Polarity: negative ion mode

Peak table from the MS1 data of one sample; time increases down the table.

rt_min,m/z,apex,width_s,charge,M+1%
8.08,484.677,2.1e1,7,-,-
8.08,446.669,1.9e1,10,-,-
8.08,390.797,1.7e1,7,-,-
8.09,222.830,2.0e1,8,-,-
8.09,248.852,1.4e1,10,-,-
8.09,566.676,1.4e1,7,-,-
8.09,482.714,1.4e1,8,-,-
8.09,180.937,1.0e1,11,-,-
8.11,571.251,3.5e1,5,-,-
8.11,296.787,2.5e1,26,-,-
8.11,457.775,2.4e1,17,-,-
8.11,390.791,2.2e1,15,-,-
8.11,163.886,1.8e1,8,-,-
8.13,299.775,2.6e1,22,-,-
8.13,316.861,1.9e1,9,-,-
8.13,615.277,1.8e1,5,-,-
8.15,142.892,2.4e1,20,-,-
8.15,187.883,2.0e1,26,-,-
8.15,356.726,1.5e1,13,-,-
8.15,192.881,1.4e1,10,-,-
8.15,206.868,1.1e1,12,-,-
8.16,202.886,3.4e1,18,-,-
8.16,145.894,2.3e1,45,-,-
8.16,204.878,1.4e1,6,-,-
8.16,562.691,1.0e1,6,-,-
8.18,256.821,2.0e1,7,-,-
8.18,234.867,1.7e1,5,-,-
8.18,236.864,1.7e1,12,-,-
8.18,100.926,1.6e1,5,-,-
8.18,104.924,1.1e1,16,-,-
8.18,443.708,8.1e0,8,-,-
8.20,342.842,2.3e1,11,-,-
8.20,217.824,2.2e1,32,-,-
8.21,316.749,2.4e1,11,-,-
8.21,218.819,2.1e1,22,-,-
8.21,529.696,2.0e1,6,-,-
8.21,713.175,1.6e1,13,1,69
8.21,174.892,1.4e1,15,-,-
8.21,176.889,1.3e1,4,-,-
8.23,300.775,2.8e1,6,-,-
8.23,216.816,2.1e1,6,-,-
8.23,503.607,1.0e1,6,-,-
8.25,240.858,3.6e1,29,-,-
8.25,200.886,3.0e1,36,-,-
8.25,142.888,2.6e1,10,-,-
8.25,316.862,1.5e1,13,-,-
8.26,250.935,2.1e1,44,-,-
8.26,478.686,1.5e1,11,-,-
8.26,117.928,1.1e1,10,-,-
8.26,419.779,9.9e0,6,-,-
8.28,270.853,3.2e1,6,-,-
8.28,220.823,3.2e1,17,-,-
8.28,140.895,3.1e1,88,-,-
8.28,418.780,2.1e1,6,-,-
8.28,258.822,1.9e1,15,-,-
8.28,176.856,1.5e1,7,-,-
8.28,542.713,1.4e1,8,-,-
8.28,204.884,1.1e1,6,-,-
8.30,202.890,3.1e1,7,-,-
8.30,262.813,2.7e1,7,-,-
8.30,184.884,2.2e1,38,-,-
8.30,322.752,1.9e1,9,-,-
8.30,186.883,1.1e1,22,-,-
8.32,244.852,2.9e1,15,-,-
8.32,701.316,2.8e1,8,-,-
8.32,429.793,2.5e1,9,-,-
8.33,190.882,3.1e1,77,-,-
8.33,259.817,2.0e1,6,-,-
8.33,222.820,2.0e1,10,-,-
8.33,532.733,1.2e1,13,-,-
8.33,447.796,9.5e0,7,-,-
8.35,301.772,2.3e1,13,-,-
8.35,178.852,1.2e1,10,-,-
8.37,137.004,3.0e1,111,-,-
8.37,174.857,2.1e1,31,-,-
8.37,508.601,1.3e1,6,-,-
8.37,731.538,1.1e1,11,-,-
8.38,187.881,1.7e1,18,-,-
8.38,180.937,1.3e1,9,-,-
8.40,142.887,2.3e1,9,-,-
8.40,401.791,2.0e1,7,-,-
8.40,192.886,1.4e1,9,-,-
8.40,102.963,1.4e1,12,-,-
8.40,104.928,9.1e0,13,-,-
8.42,303.777,3.2e1,14,-,-
8.42,309.772,2.2e1,18,-,-
8.42,607.592,1.4e1,12,-,-
8.43,538.693,1.9e1,10,-,-
8.43,236.860,1.3e1,10,-,-
8.45,342.847,2.4e1,19,-,-
8.45,182.930,6.1e0,8,-,-
8.47,244.850,2.9e1,8,-,-
8.47,216.824,2.4e1,6,-,-
8.47,490.686,1.2e1,6,-,-
8.49,222.817,2.1e1,12,-,-
8.49,318.754,2.0e1,10,-,-
8.49,259.812,1.8e1,8,-,-
8.49,234.865,1.7e1,17,-,-
8.49,497.709,1.4e1,8,-,-
8.50,496.712,1.9e1,14,-,-
